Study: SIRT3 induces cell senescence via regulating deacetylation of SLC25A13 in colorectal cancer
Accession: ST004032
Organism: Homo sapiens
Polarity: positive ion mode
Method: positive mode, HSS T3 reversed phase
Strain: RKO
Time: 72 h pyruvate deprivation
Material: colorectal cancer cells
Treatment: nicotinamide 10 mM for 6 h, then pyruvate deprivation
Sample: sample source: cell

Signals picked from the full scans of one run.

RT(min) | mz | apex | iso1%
3.50 | 173.0801 | 2.7e5 | -
3.50 | 372.0992 | 2.4e5 | -
3.51 | 83.0494 | 7.8e5 | -
3.51 | 140.0698 | 7.3e5 | -
3.51 | 119.0334 | 6.4e5 | -
3.51 | 151.0746 | 3.5e5 | -
3.51 | 281.2460 | 2.3e5 | -
3.52 | 102.0549 | 3.5e6 | 6
3.52 | 126.0545 | 2.3e6 | 9
3.52 | 235.9601 | 2.2e6 | -
3.52 | 182.0720 | 2.9e5 | -
3.52 | 161.0437 | 2.7e5 | -
3.54 | 207.9654 | 1.2e6 | -
3.54 | 307.9808 | 9.3e5 | -
3.54 | 217.9496 | 7.7e5 | -
3.54 | 143.1060 | 5.3e5 | -
3.54 | 215.9790 | 2.6e5 | -
3.54 | 174.9906 | 2.5e5 | -
3.55 | 132.0963 | 1.7e6 | -
3.55 | 662.0003 | 1.4e6 | -
3.55 | 405.0071 | 1.1e6 | -
3.55 | 575.9441 | 6.3e5 | -
3.55 | 141.0151 | 4.7e5 | -
3.55 | 190.9628 | 2.9e5 | -
3.55 | 258.9761 | 2.7e5 | -
3.55 | 84.0836 | 2.5e5 | -
3.57 | 189.9549 | 2.9e5 | -
3.57 | 416.0124 | 2.5e5 | -
3.57 | 611.0936 | 2.5e5 | -
3.58 | 205.0889 | 1.1e6 | -
3.58 | 190.0700 | 8.4e5 | -
3.58 | 86.1001 | 4.0e5 | -
3.58 | 154.0490 | 3.4e5 | -
3.58 | 140.0335 | 2.7e5 | -
3.60 | 87.0806 | 2.5e6 | -
3.60 | 179.1058 | 3.3e5 | -
3.60 | 169.1215 | 2.5e5 | -
3.60 | 132.1156 | 2.4e5 | -
3.60 | 689.9993 | 2.4e5 | -
3.60 | 297.2408 | 2.3e5 | -
3.61 | 90.9478 | 3.7e6 | -
3.61 | 118.0860 | 2.5e6 | -
3.61 | 321.1638 | 6.4e5 | -
3.63 | 233.1119 | 2.5e6 | 11
3.63 | 126.0658 | 2.6e5 | -
3.64 | 741.1835 | 4.0e5 | -
3.64 | 219.1328 | 3.9e5 | -
3.64 | 154.0490 | 3.7e5 | -
3.64 | 215.1632 | 3.0e5 | -
3.64 | 174.1116 | 2.8e5 | -
3.64 | 167.0749 | 2.6e5 | -
3.67 | 138.0542 | 3.4e6 | -
3.67 | 206.0471 | 3.7e5 | -
3.67 | 182.0720 | 3.1e5 | -
3.68 | 123.0436 | 4.3e6 | -
3.68 | 166.0715 | 4.3e6 | -
3.68 | 133.0984 | 1.7e6 | -
3.70 | 154.0830 | 5.0e5 | -
3.70 | 258.1075 | 3.4e5 | -
3.71 | 139.0859 | 3.5e5 | -
3.71 | 418.3140 | 2.9e5 | -
3.73 | 282.1180 | 2.8e6 | -
3.73 | 792.0900 | 3.9e5 | -
3.73 | 376.1694 | 3.8e5 | -
3.74 | 613.1556 | 1.2e6 | 23
3.74 | 86.0934 | 5.1e5 | -
3.74 | 95.0604 | 3.6e5 | -
3.74 | 249.0281 | 3.3e5 | -
3.74 | 277.0229 | 2.8e5 | -
3.74 | 96.8412 | 2.5e5 | -
3.74 | 150.0766 | 2.4e5 | -
3.76 | 263.1949 | 9.2e5 | -
3.76 | 263.1586 | 7.0e5 | -
3.76 | 105.0698 | 5.3e5 | -
3.76 | 87.0936 | 5.0e5 | -
3.76 | 308.5808 | 3.9e5 | -
3.76 | 75.0317 | 2.8e5 | -
3.77 | 132.0962 | 3.0e6 | -
3.77 | 132.1088 | 1.2e6 | -
3.77 | 132.1124 | 5.1e5 | -
3.77 | 283.1216 | 4.2e5 | -
3.77 | 96.0081 | 2.7e5 | -
3.77 | 247.1275 | 2.7e5 | -
3.80 | 219.1732 | 4.4e5 | -
3.80 | 284.2649 | 2.6e5 | -
3.82 | 90.9478 | 4.3e6 | -
3.83 | 102.0549 | 3.4e6 | -
3.83 | 124.0389 | 2.1e6 | -
3.83 | 104.0705 | 1.4e6 | -
3.83 | 182.0713 | 6.8e5 | -
3.83 | 153.0399 | 5.1e5 | -
3.83 | 186.1116 | 2.7e5 | -
3.84 | 147.0433 | 3.7e6 | -
3.84 | 153.0903 | 3.5e5 | -
3.86 | 325.0413 | 5.2e5 | -
3.86 | 155.0807 | 4.6e5 | -
3.86 | 319.1213 | 4.0e5 | -
3.87 | 789.1580 | 1.9e6 | 35
3.87 | 204.0621 | 4.0e5 | -
3.87 | 188.0908 | 2.9e5 | -
